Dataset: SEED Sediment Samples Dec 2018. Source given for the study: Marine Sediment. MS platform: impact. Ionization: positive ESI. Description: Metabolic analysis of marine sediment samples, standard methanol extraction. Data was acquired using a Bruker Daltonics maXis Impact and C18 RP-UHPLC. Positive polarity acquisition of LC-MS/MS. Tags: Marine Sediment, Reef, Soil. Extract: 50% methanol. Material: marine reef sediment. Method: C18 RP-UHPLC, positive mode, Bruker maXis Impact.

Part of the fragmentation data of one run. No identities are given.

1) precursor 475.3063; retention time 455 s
intense (> 30 %): 475.3042 | faint (≤ 5 %): 85.0994 / 200.9523 / 473.3225

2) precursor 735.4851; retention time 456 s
intense (> 30 %): 735.4873 | faint (≤ 5 %): 133.0825 / 200.9518 / 226.9454 / 305.2536 / 507.2723 / 706.4195 / 706.9334 / 732.5128 / 733.4568

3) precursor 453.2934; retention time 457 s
intense (> 30 %): 453.2940 | faint (≤ 5 %): 453.1726

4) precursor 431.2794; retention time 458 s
intense (> 30 %): 431.2792 | moderate (5–30 %): 90.9769 / 158.9635 / 226.9502

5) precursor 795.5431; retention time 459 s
intense (> 30 %): 795.5441 | faint (≤ 5 %): 794.4775 / 794.9774

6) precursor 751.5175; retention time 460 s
intense (> 30 %): 751.5177 | faint (≤ 5 %): 750.4531 / 750.9561 / 751.9625

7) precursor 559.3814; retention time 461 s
intense (> 30 %): 559.3816 | moderate (5–30 %): 158.9635 / 226.9576 | faint (≤ 5 %): 556.3832 / 556.4591

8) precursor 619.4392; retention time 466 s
intense (> 30 %): 619.4396 | moderate (5–30 %): 540.0051 | faint (≤ 5 %): 289.9436 / 331.9539 / 351.9606 / 393.9699 / 413.9776 / 415.9763 / 455.9890 / 457.9841 / 475.9956 / 477.9903 / 541.0106 / 558.0166

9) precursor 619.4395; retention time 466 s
intense (> 30 %): 619.4392 | moderate (5–30 %): 540.0057 | faint (≤ 5 %): 289.9444 / 331.9531 / 351.9583 / 393.9718 / 413.9773 / 415.9721 / 455.9877 / 457.9808 / 475.9932 / 477.9879 / 541.0089 / 558.0172

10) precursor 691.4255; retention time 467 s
intense (> 30 %): 691.4232 | moderate (5–30 %): 158.9639 / 226.9500 / 238.9271 / 439.1880 | faint (≤ 5 %): 200.9549 / 216.9242 / 218.9178 / 437.1897 / 625.8741

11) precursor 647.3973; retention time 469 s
intense (> 30 %): 647.3951 | faint (≤ 5 %): 177.1118 / 393.3012 / 441.2463 / 581.3562 / 581.8570 / 645.3906

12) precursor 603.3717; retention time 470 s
intense (> 30 %): 603.3718 | faint (≤ 5 %): 90.9744 / 200.9518 / 307.2597
